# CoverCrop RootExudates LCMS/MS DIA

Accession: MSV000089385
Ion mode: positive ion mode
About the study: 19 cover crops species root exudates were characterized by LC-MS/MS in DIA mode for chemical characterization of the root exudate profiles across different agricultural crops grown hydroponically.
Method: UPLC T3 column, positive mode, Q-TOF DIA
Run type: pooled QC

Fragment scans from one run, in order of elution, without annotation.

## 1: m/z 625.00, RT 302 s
strong (>30%): 314.2115
medium (5-30%): 365.1928 553.3196 84.9599 149.0238 315.2147 201.0459 279.0939 406.2158 296.2021 207.0662 567.2982 307.1523 97.9686

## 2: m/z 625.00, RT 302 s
strong (>30%): 314.2119 365.1936 149.0239 553.3179
medium (5-30%): 84.9598 406.2166 279.0941 315.2148 201.0467 207.0660 296.2016 307.1523 421.1110 567.2989

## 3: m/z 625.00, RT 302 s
strong (>30%): 314.2118 149.0233 365.1935 553.3195 84.9600 406.2169 201.0471 207.0656 279.0942
medium (5-30%): 315.2151 421.1107 307.1510 121.0281 229.0486

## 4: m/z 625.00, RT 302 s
strong (>30%): 149.0234 314.2123 365.1929 84.9599 406.2166 553.3190 207.0656 279.0934 201.0462
medium (5-30%): 421.1109 121.0287 406.7177 307.1518 567.2984

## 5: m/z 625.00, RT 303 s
strong (>30%): 149.0236 365.1937 207.0661 84.9602 406.2172 553.3203 279.0938
medium (5-30%): 201.0468 421.1111 314.2130 121.0287 229.0502 204.9816 307.1528

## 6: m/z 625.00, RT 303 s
strong (>30%): 149.0235 207.0659 365.1937 84.9601
medium (5-30%): 421.1116 279.0945 201.0465 406.2158 121.0295 553.3202 204.9817 229.0469 305.1006 563.3794

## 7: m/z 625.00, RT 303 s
strong (>30%): 149.0233 207.0659 365.1935 84.9604
medium (5-30%): 421.1106 121.0287 279.0937 229.0483 201.0473 204.9808 406.2159 305.1004 563.3782 553.3196

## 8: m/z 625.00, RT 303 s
strong (>30%): 149.0236 207.0659
medium (5-30%): 421.1104 365.1931 121.0285 84.9602 229.0483 279.0947 204.9819 201.0466 305.1007 563.3785 307.1539 346.1014

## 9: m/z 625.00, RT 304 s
strong (>30%): 149.0237 207.0655
medium (5-30%): 421.1112 121.0284 365.1932 229.0487 84.9600 204.9811 201.0462 279.0932 305.0996 563.3788 265.1075 346.1007

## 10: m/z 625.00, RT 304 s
strong (>30%): 149.0235 207.0652 365.1936
medium (5-30%): 421.1104 84.9599 229.0488 121.0286 279.0944 201.0471 204.9810 305.1009 307.1516 91.0551 563.3785

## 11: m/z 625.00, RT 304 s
strong (>30%): 149.0236 207.0660 365.1936 84.9601
medium (5-30%): 421.1106 201.0466 279.0940 121.0284 229.0489 204.9816 307.1534 305.1006 310.1643 265.1086

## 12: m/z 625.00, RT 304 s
strong (>30%): 149.0234 365.1932 207.0650 84.9601 421.1107
medium (5-30%): 229.0478 279.0941 201.0461 310.1632 121.0282 204.9812 307.1511 91.0546 97.9699

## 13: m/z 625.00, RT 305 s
strong (>30%): 149.0236 365.1938 207.0651 84.9599 421.1102 310.1628 279.0944 229.0474 201.0466
medium (5-30%): 563.3790 121.0293 307.1525 547.8606 548.3631

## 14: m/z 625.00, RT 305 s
strong (>30%): 149.0237 310.1637 84.9602 421.1104 365.1937 207.0653 279.0934 201.0473 229.0481 563.3785
medium (5-30%): 547.8619 297.1653 91.0553 307.1536

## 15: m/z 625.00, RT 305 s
strong (>30%): 310.1630 421.1103 149.0232 84.9600 207.0657 365.1936 201.0467 229.0491 279.0942 563.3796 547.8604
medium (5-30%): 297.1653 97.9690 311.1749

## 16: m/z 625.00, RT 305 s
strong (>30%): 310.1632 149.0235 421.1107 84.9601 563.3784 207.0659 279.0941 201.0465 229.0490 547.8622 365.1949
medium (5-30%): 548.3636 311.1839 297.1651

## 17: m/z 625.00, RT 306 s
strong (>30%): 310.1622 149.0234 421.1108 84.9599 563.3783 279.0944 207.0661 201.0474 547.8613 229.0476
medium (5-30%): 365.1925 311.1753 548.3615 597.3472

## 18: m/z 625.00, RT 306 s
strong (>30%): 310.1627 149.0235 84.9601 421.1109 563.3779 207.0656 201.0470 279.0933 229.0488 547.8622
medium (5-30%): 311.1786 548.3639 597.3487 365.1946

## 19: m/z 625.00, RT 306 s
strong (>30%): 149.0236 310.1628 84.9598 207.0661 421.1107 563.3791 229.0468 201.0470 279.0935 547.8622 314.2122 311.1774
medium (5-30%): 597.3453 548.3637

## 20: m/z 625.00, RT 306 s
strong (>30%): 149.0233 314.2115 207.0653 84.9599 421.1111 310.1631 229.0476 563.3783 279.0939 201.0472 547.8626 597.3450
medium (5-30%): 548.3640 311.1777

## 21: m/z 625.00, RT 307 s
strong (>30%): 314.2119 149.0235 207.0658 229.0484 421.1113
medium (5-30%): 84.9597 597.3463 310.1632 279.0937 563.3763 201.0469 547.8628 315.2139 354.1906

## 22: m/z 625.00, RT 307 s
strong (>30%): 314.2119 149.0235
medium (5-30%): 207.0656 84.9602 229.0486 597.3470 421.1099 315.2152 563.3782 279.0944 201.0468 121.0289 547.8610 354.1892

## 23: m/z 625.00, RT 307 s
strong (>30%): 314.2119 149.0238
medium (5-30%): 597.3455 207.0654 84.9597 315.2153 229.0486 421.1110 563.3784 279.0944 201.0466 547.8624 121.0288 354.1900

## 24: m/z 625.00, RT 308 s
strong (>30%): 314.2115 149.0235 597.3451
medium (5-30%): 207.0649 84.9600 563.3779 229.0492 315.2153 121.0286 421.1113 201.0465 279.0941 204.9815 305.1005

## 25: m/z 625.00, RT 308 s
strong (>30%): 149.0235 314.2119 597.3466 207.0651 84.9601
medium (5-30%): 563.3766 121.0286 421.1110 229.0490 204.9811 201.0471 279.0949 354.1888 315.2152

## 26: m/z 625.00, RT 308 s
strong (>30%): 149.0236 314.2113 597.3453 207.0661
medium (5-30%): 563.3777 84.9598 121.0290 229.0488 279.0943 305.1003 204.9807 201.0468 421.1109 428.2303

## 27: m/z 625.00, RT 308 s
strong (>30%): 149.0234 207.0661 597.3461 84.9602
medium (5-30%): 563.3787 121.0285 314.2118 204.9813 229.0516 428.2297 279.0942 305.1007 201.0468 421.1105

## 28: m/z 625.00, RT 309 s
strong (>30%): 149.0234 207.0658 428.2290 84.9602 563.3784
medium (5-30%): 279.0932 121.0291 201.0466 597.3469 305.1003 204.9814 354.1882 421.1111 229.0482

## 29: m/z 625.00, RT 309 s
strong (>30%): 149.0239 428.2307 84.9599 563.3794 207.0651
medium (5-30%): 279.0944 201.0465 354.1897 597.3458 121.0288 421.1124 305.1003 450.2956 204.9809

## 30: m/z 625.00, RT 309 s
strong (>30%): 149.0235 428.2308 84.9599 279.0934 201.0457 563.3780 354.1891 597.3459 207.0657
medium (5-30%): 450.2931 421.1107 547.8604 121.0290 428.7309

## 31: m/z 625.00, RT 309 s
strong (>30%): 149.0235 84.9598 428.2286 597.3470 279.0943 450.2936 201.0469 563.3776 365.1948 354.1896 421.1111 547.8628
medium (5-30%): 207.0662 349.1255

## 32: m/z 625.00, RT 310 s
strong (>30%): 84.9599
medium (5-30%): 149.0245 597.3485 279.0943 450.2950 428.2312 201.0477 349.1273 97.9694 229.0703 365.1950 547.8632 563.3825 354.1896

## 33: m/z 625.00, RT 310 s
strong (>30%): 84.9598 597.3456 279.0946 149.0235 201.0466 349.1265 365.1933 563.3782 450.2929 229.0691 312.1943 354.1894
medium (5-30%): 611.3247 428.2322

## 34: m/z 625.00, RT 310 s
strong (>30%): 597.3441 84.9599 349.1266 279.0934 312.1957 365.1937 149.0240 201.0462 229.0688 563.3789
medium (5-30%): 611.3256 598.3516 547.8605 405.2478

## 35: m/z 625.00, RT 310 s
strong (>30%): 597.3454 84.9597 349.1255 312.1955 279.0935 201.0470 149.0237 365.1926
medium (5-30%): 229.0687 611.3253 563.3777 598.3502 97.9695 547.8615

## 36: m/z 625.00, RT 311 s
strong (>30%): 597.3441 84.9598 349.1263 312.1953 201.0464 279.0933 149.0239
medium (5-30%): 365.1939 229.0691 598.3497 547.8610 305.1006 405.2471 611.3205

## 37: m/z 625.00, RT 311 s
strong (>30%): 597.3459 84.9600 349.1252 312.1962 201.0471 279.0934 149.0240
medium (5-30%): 229.0697 611.3247 598.3502 305.0997 354.1902 365.1929 97.9692

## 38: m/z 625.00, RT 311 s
strong (>30%): 349.1262 312.1963 84.9599 597.3458 201.0471 279.0933 149.0231
medium (5-30%): 229.0687 611.3244 305.0994 354.1888 207.0660 97.9693 365.1930

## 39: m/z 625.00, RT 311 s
strong (>30%): 349.1267 84.9601 312.1969 279.0944 149.0241 201.0471 597.3448 305.1003
medium (5-30%): 229.0701 611.3215 97.9683 207.0666 604.4018 354.1884

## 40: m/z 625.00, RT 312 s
strong (>30%): 349.1263 84.9598 312.1967 149.0241 279.0950 201.0470 305.1003 229.0681 597.3488
medium (5-30%): 354.1890 604.4022 611.3270 207.0656 310.1638

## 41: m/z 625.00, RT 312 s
strong (>30%): 349.1269 84.9599 279.0941 149.0236 201.0469 312.1968 305.1007 604.4051
medium (5-30%): 229.0690 207.0651 265.1086 310.1641 354.1882 604.9056

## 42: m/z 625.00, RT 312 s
strong (>30%): 84.9598 349.1258 149.0234 201.0467 279.0934 604.4041 305.0993
medium (5-30%): 207.0670 604.9083 312.1959 229.0699 265.1078 354.1900 97.9688

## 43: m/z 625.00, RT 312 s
strong (>30%): 84.9601 349.1262 201.0468 279.0929 149.0235 604.4024 305.1011 207.0659
medium (5-30%): 265.1074 604.9049 97.9691 229.0703 226.1592 354.1906

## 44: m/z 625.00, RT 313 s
strong (>30%): 84.9600 349.1259 201.0475 149.0242 279.0932 604.4026 305.1006 604.9062
medium (5-30%): 265.1086 229.0701 563.3798 226.1594 207.0659 114.0920

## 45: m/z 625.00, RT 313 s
strong (>30%): 84.9599 349.1265 201.0477 279.0932 149.0237 604.4025 563.3773 604.9058
medium (5-30%): 207.0663 305.0999 331.2097 226.1601 265.1071 97.9691

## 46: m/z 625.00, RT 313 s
strong (>30%): 84.9595 279.0956 201.0472 349.1272 149.0239 604.4042 563.3771 604.9065 305.1005
medium (5-30%): 331.2094 450.2436 114.0921 226.1597 207.0653

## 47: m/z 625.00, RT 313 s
strong (>30%): 84.9598 201.0462 279.0936 604.4036 149.0236 563.3788 349.1257 450.2442 604.9047 305.1005
medium (5-30%): 331.2097 97.9693 114.0909 91.0553

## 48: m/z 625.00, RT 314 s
strong (>30%): 84.9597 604.4047 149.0236 279.0936 201.0465 450.2446 604.9050 563.3772 331.2092 349.1270 404.2035
medium (5-30%): 305.1004 97.9685 114.0913

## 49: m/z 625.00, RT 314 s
strong (>30%): 84.9598 604.4023 279.0935 201.0466 450.2439 604.9051 149.0234 404.2045 563.3774 331.2091
medium (5-30%): 344.1815 114.0917 450.7452 97.9693

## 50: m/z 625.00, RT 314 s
strong (>30%): 84.9598 450.2445 604.4047 404.2049 279.0947 201.0468 604.9059 149.0233 563.3774 344.1837 331.2105
medium (5-30%): 450.7444 97.9692 207.0675

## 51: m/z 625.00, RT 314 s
strong (>30%): 450.2416 84.9596 604.4022 404.2044 279.0940 201.0465 563.3799 149.0236 604.9052 450.7448 331.2091 344.1844
medium (5-30%): 611.3251 207.0661

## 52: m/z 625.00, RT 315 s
strong (>30%): 450.2433 84.9600 404.2049 604.4031 279.0936 201.0464 604.9069 149.0237 563.3774 450.7462 344.1841
medium (5-30%): 331.2086 97.9694 207.0654

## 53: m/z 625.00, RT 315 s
strong (>30%): 450.2434 84.9600 404.2044 604.4031 149.0235 279.0941 201.0466 604.9062 563.3770 450.7428 331.2091 344.1851
medium (5-30%): 207.0655 148.0389

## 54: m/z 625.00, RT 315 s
strong (>30%): 450.2430 404.2042 84.9603 604.4031 149.0236 331.2083 279.0932 344.1831 201.0475 604.9056 563.3780 450.7450
medium (5-30%): 207.0660 148.0396

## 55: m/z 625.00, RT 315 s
strong (>30%): 404.2036 84.9597 450.2432 331.2094 149.0232 344.1832 604.4022 279.0936 201.0465 604.9031
medium (5-30%): 563.3771 450.7445 148.0397 207.0662

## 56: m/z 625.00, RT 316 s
strong (>30%): 404.2044 84.9597 331.2092 344.1826 604.4028 149.0233 201.0470 279.0942 450.2446
medium (5-30%): 604.9040 296.2003 207.0662 405.2052 148.0406

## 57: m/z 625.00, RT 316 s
strong (>30%): 404.2041 331.2087 84.9595 296.2008 344.1831 201.0466 279.0933 149.0236 604.4023
medium (5-30%): 604.9050 405.2036 207.0651 409.2851 308.2236

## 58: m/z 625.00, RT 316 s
strong (>30%): 404.2039 296.2003 331.2088 84.9598 344.1827 201.0470 149.0230 604.4019 279.0937 207.0660 409.2846 604.9048
medium (5-30%): 308.2217 405.2055

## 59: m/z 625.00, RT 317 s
strong (>30%): 296.2007 331.2080 84.9597 404.2040 279.0941 409.2847 201.0465 308.2222 149.0234 604.4030 344.1855
medium (5-30%): 207.0661 604.9034 383.1835

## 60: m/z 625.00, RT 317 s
strong (>30%): 296.2007 331.2085 84.9598 409.2849 308.2225 201.0468 279.0931 404.2031 604.4024 149.0236
medium (5-30%): 290.2109 207.0660 182.1428 604.9049
